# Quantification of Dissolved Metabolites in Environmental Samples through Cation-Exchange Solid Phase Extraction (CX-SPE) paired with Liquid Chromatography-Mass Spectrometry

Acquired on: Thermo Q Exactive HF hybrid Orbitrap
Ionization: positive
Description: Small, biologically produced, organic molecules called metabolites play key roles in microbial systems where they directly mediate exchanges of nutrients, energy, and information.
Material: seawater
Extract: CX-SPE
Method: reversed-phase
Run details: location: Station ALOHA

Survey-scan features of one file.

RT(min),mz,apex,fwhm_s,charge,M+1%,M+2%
1.69,265.069,1.4e5,3,-,-,-
1.69,319.136,1.2e5,3,-,-,-
1.69,369.043,8.8e4,4,-,-,-
1.69,190.035,7.4e4,2,-,-,-
1.69,236.186,1.3e5,3,-,-,-
1.69,294.206,9.2e4,4,-,-,-
1.69,222.497,8.8e4,9,-,-,-
1.69,192.538,7.4e4,3,-,-,-
1.70,213.110,1.5e5,4,-,-,-
1.70,191.128,1.2e5,4,-,-,-
1.70,180.066,9.3e4,4,-,-,-
1.70,139.087,7.1e4,8,-,-,-
1.70,144.102,2.3e5,4,-,-,-
1.71,99.014,1.2e5,5,-,-,-
1.71,133.086,7.0e4,4,-,-,-
1.72,183.989,7.6e4,5,-,-,-
1.72,190.144,2.2e5,3,-,-,-
1.72,264.196,7.4e4,3,-,-,-
1.72,296.171,6.9e4,3,-,-,-
1.73,223.154,7.6e4,6,-,-,-
1.75,245.136,7.3e4,6,-,-,-
1.75,114.074,1.0e5,4,-,-,-
1.76,176.071,1.1e5,3,-,-,-
1.76,213.277,6.9e4,9,-,-,-
1.76,110.522,1.4e5,4,-,-,-
1.76,210.170,1.1e5,6,-,-,-
1.76,277.096,7.7e4,5,-,-,-
1.77,193.144,4.3e5,6,1,10,-
1.77,238.201,4.2e5,6,1,13,-
1.77,125.060,4.0e5,3,-,-,-
1.77,237.936,1.2e5,3,-,-,-
1.77,166.086,1.7e5,7,-,-,-
1.77,143.070,1.2e5,5,-,-,-
1.78,223.957,3.0e5,3,-,-,-
1.79,211.957,3.4e5,3,-,-,-
1.80,113.096,1.4e5,5,-,-,-
1.80,99.014,1.3e5,2,-,-,-
1.80,157.086,7.0e4,5,-,-,-
1.80,197.129,1.1e5,3,-,-,-
1.81,231.170,7.4e4,4,-,-,-
1.82,117.103,3.3e5,5,-,-,-
1.82,130.159,1.5e5,4,-,-,-
1.82,142.123,1.1e5,11,-,-,-
1.82,177.066,6.8e4,4,-,-,-
1.83,245.150,7.7e4,3,-,-,-
1.83,150.055,7.1e4,4,-,-,-
1.84,151.073,9.8e4,3,-,-,-
1.84,121.029,9.2e4,2,-,-,-
1.84,374.239,7.9e4,4,-,-,-
1.84,111.117,7.7e4,4,-,-,-
1.84,171.113,1.0e5,4,-,-,-
1.84,142.080,7.5e4,34,-,-,-
1.85,110.522,1.2e5,5,-,-,-
1.85,93.070,9.7e4,10,-,-,-
1.86,224.128,1.1e5,6,-,-,-
1.86,153.091,1.7e5,9,-,-,-
1.87,149.117,1.7e5,5,-,-,-
1.88,163.039,8.2e4,5,-,-,-
1.88,246.170,1.6e5,3,-,-,-
1.88,165.091,7.8e4,23,-,-,-
1.88,140.071,7.6e4,2,-,-,-
1.89,183.102,2.6e5,3,-,-,-
1.89,129.055,7.9e4,4,-,-,-
1.89,258.182,9.5e4,3,-,-,-
1.91,351.032,9.9e4,4,-,-,-
1.91,223.097,8.1e4,5,-,-,-
1.92,172.133,2.0e5,5,-,-,-
1.92,110.522,1.4e5,3,-,-,-
1.92,157.086,1.2e5,6,-,-,-
1.92,155.070,1.1e5,18,-,-,-
1.92,167.068,9.7e4,4,-,-,-
1.93,210.113,1.7e5,6,1,13,-
1.93,171.102,1.5e5,10,-,-,-
1.94,154.050,9.5e4,22,-,-,-
1.95,148.523,1.4e5,3,-,-,-
1.95,160.031,8.6e4,6,-,-,-
1.95,131.118,1.6e5,4,-,-,-
1.95,99.081,1.0e5,13,-,-,-
1.95,270.191,9.1e4,4,-,-,-
1.97,275.147,9.3e4,3,-,-,-
1.99,284.171,8.2e4,3,-,-,-
2.00,272.233,7.2e4,3,-,-,-
2.00,171.065,1.1e5,4,-,-,-
2.00,203.139,7.4e4,3,-,-,-
2.01,152.071,1.8e5,5,-,-,-
2.01,181.072,9.7e4,3,-,-,-
2.02,110.522,1.4e5,4,-,-,-
2.03,230.085,2.2e5,4,-,-,-
2.03,190.098,1.7e5,3,-,-,-
2.03,153.026,1.1e5,6,-,-,-
2.03,164.534,8.6e4,5,-,-,-
2.04,154.060,2.0e5,3,2,14,-
2.04,165.568,1.4e5,3,-,-,-
2.04,178.050,1.3e5,5,-,-,-
2.04,145.055,1.1e5,4,-,-,-
2.04,294.081,9.1e4,4,-,-,-
2.04,253.055,8.7e4,4,-,-,-
2.05,191.084,4.5e5,3,1,14,-
2.05,170.105,2.2e5,3,-,-,-
2.05,152.095,1.7e5,3,1,19,-
2.05,139.092,1.1e5,3,-,-,-
2.05,155.529,8.8e4,6,-,-,-
2.05,142.552,8.0e4,3,-,-,-
2.05,190.078,1.6e5,3,-,-,-
2.06,233.129,1.4e5,3,-,-,-
2.06,167.034,1.4e5,6,-,-,-
2.06,246.008,1.1e5,6,-,-,-
2.06,228.105,1.1e5,16,-,-,-
2.06,274.122,1.9e5,111,-,-,-
2.06,144.021,1.4e5,6,-,-,-
2.06,113.096,1.3e5,4,-,-,-
2.07,101.060,2.0e5,7,-,-,-
2.07,199.094,2.0e5,4,-,-,-
2.07,110.522,1.2e5,2,-,-,-
2.07,169.086,2.1e5,6,-,-,-
2.07,177.112,8.0e4,4,-,-,-
2.08,198.149,1.9e5,8,-,-,-
2.08,171.102,9.3e4,3,-,-,-
2.09,137.133,8.8e4,4,-,-,-
2.09,110.522,1.4e5,1,-,-,-
2.10,298.042,9.5e4,132,-,-,-
2.10,171.102,8.3e4,2,-,-,-
2.10,237.075,8.0e4,105,-,-,-
2.10,216.096,3.1e5,37,-,-,-
2.10,105.034,3.1e5,4,-,-,-
2.10,130.539,1.2e5,3,-,-,-
2.10,142.047,9.2e4,3,-,-,-
2.11,97.515,1.1e5,109,-,-,-
2.12,110.522,1.4e5,3,-,-,-
2.12,183.078,1.0e5,4,-,-,-
2.12,213.277,6.8e4,19,-,-,-
2.13,365.158,1.7e5,5,-,-,-
2.13,222.494,8.5e4,13,-,-,-
2.13,271.917,7.0e4,137,-,-,-
2.13,136.076,1.6e5,3,-,-,-
2.14,183.102,2.3e5,4,-,-,-
2.14,184.540,1.5e5,124,-,-,-
2.14,206.118,7.6e4,7,-,-,-
2.14,114.967,7.3e4,136,-,-,-
2.15,404.249,8.6e4,6,-,-,-
2.17,110.522,1.3e5,2,-,-,-
2.17,222.149,7.8e4,7,-,-,-
2.17,358.207,3.6e5,4,1,16,-
2.17,224.071,1.3e5,3,-,-,-
2.17,386.239,9.7e4,3,-,-,-
2.18,212.165,3.0e5,4,1,14,-
2.20,147.990,7.1e4,151,-,-,-
2.20,181.034,7.4e4,249,-,-,-
2.22,162.583,8.2e4,4,-,-,-
2.22,172.956,3.4e5,371,-,-,-
2.22,208.133,1.7e5,10,-,-,-
2.22,453.344,1.2e5,3,1,33,-
2.22,300.265,1.0e5,4,-,-,-
2.23,209.165,4.4e5,4,1,13,-
2.23,210.149,1.2e5,4,-,-,-
2.23,265.131,9.1e4,6,-,-,-
2.23,228.173,2.2e5,4,-,-,-
2.23,475.326,1.9e5,4,1,27,-
2.23,161.071,1.1e5,4,-,-,-
2.24,216.096,3.1e5,58,-,-,-
2.24,326.280,8.6e4,4,-,-,-
2.24,176.014,2.6e5,292,-,-,-
2.24,110.522,1.6e5,5,-,-,-
2.24,183.989,7.8e4,77,-,-,-
2.25,174.091,1.2e5,5,-,-,-
2.25,99.014,1.1e5,6,-,-,-
2.26,162.058,9.1e4,3,-,-,-
2.26,222.495,7.8e4,7,-,-,-
2.26,238.180,7.7e4,4,-,-,-
2.27,222.076,8.2e4,9,-,-,-
2.27,139.075,1.6e5,7,-,-,-
2.27,126.092,1.2e5,5,-,-,-
2.28,127.112,1.2e5,3,-,-,-
2.28,187.152,7.3e4,4,-,-,-
2.28,242.102,7.3e4,3,-,-,-
2.28,109.102,2.8e5,4,-,-,-
2.28,171.102,1.1e5,4,-,-,-
2.29,110.522,1.3e5,3,-,-,-
2.30,156.102,1.2e5,4,-,-,-
2.30,171.102,1.7e5,1,-,-,-
2.30,174.113,1.2e5,3,-,-,-
2.30,288.160,7.7e4,5,-,-,-
2.32,110.522,1.2e5,2,-,-,-
2.32,280.064,1.1e5,3,-,-,-
2.34,240.159,7.8e4,4,-,-,-
2.34,171.102,2.3e5,4,1,14,-
2.34,99.014,8.7e4,5,-,-,-
2.35,198.149,1.4e5,31,-,-,-
2.36,133.029,1.1e5,4,-,-,-
2.36,174.055,7.3e4,3,-,-,-
2.37,151.092,3.1e5,4,1,11,-
2.37,197.097,2.4e5,4,1,21,-
2.38,179.086,9.0e4,3,-,-,-
2.39,127.021,1.9e5,4,-,-,-
2.39,294.207,8.8e4,4,-,-,-
2.40,142.123,1.2e5,6,-,-,-
2.40,99.014,8.8e4,3,-,-,-
2.40,168.102,8.4e4,7,-,-,-
2.40,160.133,7.4e4,4,-,-,-
2.43,129.052,1.5e5,207,-,-,-
2.43,219.113,8.1e4,5,-,-,-
2.44,133.968,7.3e4,124,-,-,-
2.44,115.076,1.5e5,7,-,-,-
2.44,166.050,9.3e4,8,-,-,-
2.46,229.072,7.9e4,120,-,-,-
2.47,222.149,1.2e5,10,-,-,-
2.48,110.522,1.3e5,16,-,-,-
2.48,217.107,8.5e4,4,-,-,-
2.50,99.014,1.0e5,4,-,-,-
2.52,127.076,2.8e5,6,-,-,-
2.53,153.001,9.7e4,7,-,-,-
2.53,213.924,8.6e4,3,-,-,-
2.53,232.928,8.5e4,123,-,-,-
2.53,214.253,7.2e4,5,-,-,-
2.54,135.044,1.7e5,5,-,-,-
2.54,187.144,1.6e5,3,-,-,-
2.54,250.144,8.1e4,5,-,-,-
2.55,99.014,9.5e4,8,-,-,-
2.57,211.144,2.5e5,4,1,11,-
2.59,167.055,2.3e5,4,-,-,-
2.59,149.045,1.7e5,4,-,-,-
2.59,190.072,9.6e4,4,-,-,-
2.60,151.112,1.1e5,9,-,-,-
2.61,143.107,1.2e5,7,-,-,-
2.64,129.091,1.9e5,12,-,-,-
2.64,145.134,1.7e5,5,-,-,-
2.65,211.133,1.5e5,5,-,-,-
2.65,121.101,7.0e4,8,-,-,-
2.66,123.117,1.8e5,5,-,-,-
2.67,110.522,1.4e5,3,-,-,-
2.67,139.112,1.1e5,9,-,-,-
2.70,172.133,2.5e5,6,1,12,-
2.71,155.107,2.3e5,5,1,12,-
2.71,180.102,1.2e5,4,-,-,-
2.74,246.149,1.2e5,3,-,-,-
2.75,109.065,1.9e5,5,-,-,-
2.75,259.165,1.2e5,4,-,-,-
2.75,99.014,8.1e4,6,-,-,-
2.75,214.143,7.1e4,7,-,-,-
2.75,169.086,2.5e5,8,-,-,-
2.75,186.113,8.1e4,4,-,-,-
2.78,130.123,1.1e5,5,-,-,-
2.79,110.522,1.3e5,3,-,-,-
2.79,232.154,1.1e5,5,-,-,-
2.80,154.123,1.0e5,26,-,-,-
2.81,371.228,3.9e5,5,1,16,-
2.81,139.039,6.8e4,6,-,-,-
2.83,409.184,1.3e5,6,-,-,-
2.84,127.076,3.5e5,6,-,-,-
2.85,110.522,1.4e5,6,-,-,-
2.86,188.563,2.0e5,11,-,-,-
2.86,227.093,8.4e4,5,-,-,-
2.87,151.112,9.2e4,7,-,-,-
2.87,216.159,6.9e4,7,-,-,-
2.88,107.086,1.4e5,7,-,-,-
2.89,171.102,3.1e5,5,1,8,-
2.89,193.084,1.7e5,4,-,-,-
2.90,153.091,3.4e5,5,1,10,-
2.90,111.044,3.1e5,4,-,-,-
2.90,208.133,1.3e5,5,-,-,-
2.90,99.014,8.5e4,6,-,-,-
2.90,191.082,8.4e4,5,-,-,-
2.90,186.149,4.3e5,4,1,10,-
2.91,402.234,2.2e5,5,1,21,-
2.91,136.076,8.7e4,5,-,-,-
2.92,222.149,8.1e4,8,-,-,-
2.92,97.065,9.2e4,56,-,-,-
2.93,110.522,1.3e5,7,-,-,-
2.94,136.039,1.2e5,4,-,-,-
2.95,169.122,1.2e5,11,-,-,-
2.95,145.122,2.9e5,5,-,-,-
2.95,186.044,2.0e5,4,-,-,-
2.95,119.054,1.2e5,4,-,-,-
2.95,228.098,1.0e5,4,-,-,-
2.95,248.089,9.2e4,3,-,-,-
2.95,251.201,8.6e4,4,-,-,-
2.96,201.089,2.2e5,4,-,-,-
2.96,347.241,1.2e5,3,-,-,-
2.96,130.086,1.0e5,5,-,-,-
2.96,222.492,8.9e4,12,-,-,-
2.96,131.064,8.4e4,5,-,-,-
2.96,207.585,8.2e4,5,-,-,-
2.96,191.023,6.9e4,12,-,-,-
2.97,252.198,3.0e5,4,1,16,-
2.97,182.106,2.5e5,3,2,20,-
2.97,121.557,1.7e5,4,-,-,-
2.97,101.097,3.1e5,4,-,-,-
2.97,263.058,1.1e5,5,-,-,-
2.97,142.572,8.4e4,4,-,-,-
2.97,202.016,8.1e4,4,-,-,-
2.97,145.017,7.2e4,4,-,-,-
2.98,142.123,1.2e5,4,-,-,-
2.98,229.122,9.3e4,4,-,-,-
2.98,143.107,1.7e5,6,-,-,-
2.98,99.014,9.8e4,5,-,-,-
2.98,262.050,9.8e4,6,-,-,-
2.98,233.097,9.6e4,4,-,-,-
2.98,222.494,8.4e4,2,-,-,-
2.98,447.347,7.1e4,12,-,-,-
2.99,211.144,1.1e5,8,-,-,-
2.99,149.035,9.9e4,335,-,-,-
2.99,162.091,6.8e4,4,-,-,-
3.00,228.102,8.1e4,5,-,-,-
3.01,151.091,1.1e5,2,-,-,-
3.01,197.097,1.6e5,1,-,-,-
3.02,151.075,8.4e4,6,-,-,-
3.04,248.165,7.1e4,5,-,-,-
3.04,151.091,2.4e5,4,1,12,-
3.04,170.081,8.3e4,6,-,-,-
3.05,137.133,8.8e4,4,-,-,-
3.05,197.097,2.7e5,4,-,-,-
3.05,218.073,8.3e4,4,-,-,-
3.05,158.549,7.9e4,4,-,-,-
3.06,111.081,2.0e5,26,-,-,-
3.06,133.101,7.6e4,6,-,-,-
3.06,129.055,1.9e5,5,-,-,-
3.06,101.060,1.7e5,5,-,-,-
3.07,125.060,1.4e5,7,-,-,-
3.07,110.522,1.3e5,6,-,-,-
3.07,226.180,1.1e5,6,-,-,-
3.08,212.165,9.1e4,8,-,-,-
3.08,207.159,1.3e5,9,-,-,-
3.08,222.113,1.1e5,6,-,-,-
3.09,229.141,1.1e5,9,-,-,-
3.09,252.217,1.0e5,10,-,-,-
3.09,127.112,6.9e4,14,-,-,-
3.10,153.055,8.9e4,7,-,-,-
3.11,95.086,4.2e5,5,1,8,-
3.11,181.084,8.6e4,5,-,-,-
3.11,99.014,8.4e4,9,-,-,-
3.12,141.091,1.8e5,16,-,-,-
3.13,143.107,2.2e5,5,-,-,-
3.13,188.563,2.1e5,22,-,-,-
3.13,125.096,1.6e5,6,-,-,-
3.14,232.154,1.2e5,6,-,-,-
3.15,192.066,1.8e5,4,-,-,-
3.16,110.522,1.3e5,5,-,-,-
3.16,174.055,8.8e4,4,-,-,-
3.17,134.060,3.6e5,4,1,8,-
3.17,244.100,1.1e5,4,-,-,-
3.17,113.096,8.3e4,5,-,-,-
3.18,147.044,3.5e5,4,1,13,-
3.18,216.096,2.5e5,13,-,-,-
3.18,152.036,7.1e4,10,-,-,-
3.22,99.014,8.6e4,8,-,-,-
3.23,120.056,1.1e5,4,-,-,-
3.23,129.128,1.9e5,5,-,-,-
3.23,136.076,1.4e5,5,-,-,-
3.23,111.117,9.5e4,4,-,-,-
3.26,302.175,9.3e4,6,-,-,-
3.27,182.118,8.1e4,9,-,-,-
3.27,183.989,7.0e4,24,-,-,-
3.28,168.138,1.1e5,19,-,-,-
3.29,157.047,2.4e5,184,-,-,-
3.30,216.095,2.7e5,13,-,-,-
3.31,202.086,3.5e5,4,-,-,-
3.32,270.113,1.3e5,4,-,-,-
3.33,188.563,2.6e5,2,-,-,-
3.34,170.118,9.8e4,5,-,-,-
3.34,136.103,9.6e4,3,-,-,-
3.35,216.096,2.7e5,19,-,-,-
3.36,273.955,6.8e4,63,-,-,-
3.37,138.055,3.8e5,5,1,9,-
3.39,271.152,1.7e5,8,-,-,-
3.39,213.925,8.5e4,4,-,-,-
3.40,226.180,3.3e5,7,1,14,-
3.40,164.071,1.0e5,5,-,-,-
3.41,188.564,2.5e5,9,-,-,-
3.41,324.213,9.6e4,5,-,-,-
3.41,249.170,8.9e4,7,-,-,-
3.41,294.228,7.5e4,7,-,-,-
3.42,99.014,8.4e4,10,-,-,-
3.42,180.102,1.1e5,8,-,-,-
3.43,200.165,4.0e5,27,1,13,-
3.43,322.051,3.2e5,4,1,15,-
3.43,301.137,1.7e5,8,-,-,-
3.43,210.538,1.0e5,4,-,-,-
3.43,279.155,8.8e4,6,-,-,-
3.45,102.533,8.4e4,4,-,-,-
3.47,227.070,1.6e5,4,-,-,-
3.51,111.021,2.4e5,159,-,-,-
3.52,179.037,2.1e5,349,-,-,-
3.52,151.075,8.2e4,5,-,-,-
3.53,135.117,9.5e4,5,-,-,-
3.53,158.064,8.1e4,5,-,-,-
3.54,188.564,2.5e5,4,-,-,-
3.54,110.522,1.8e5,21,-,-,-
3.54,127.112,1.1e5,4,-,-,-
3.54,173.071,8.4e4,87,-,-,-
3.55,143.107,2.2e5,5,-,-,-
3.55,135.044,3.4e5,4,1,10,-
3.55,125.096,1.7e5,5,-,-,-
3.55,274.171,1.1e5,9,-,-,-
3.56,296.243,2.2e5,9,-,-,-
3.56,219.104,1.6e5,2,1,21,-
3.56,252.189,1.1e5,9,-,-,-
3.56,211.040,1.1e5,1,-,-,-
3.56,99.532,3.1e5,183,-,-,-
3.56,175.097,1.3e5,4,-,-,-
3.56,168.565,1.0e5,7,-,-,-
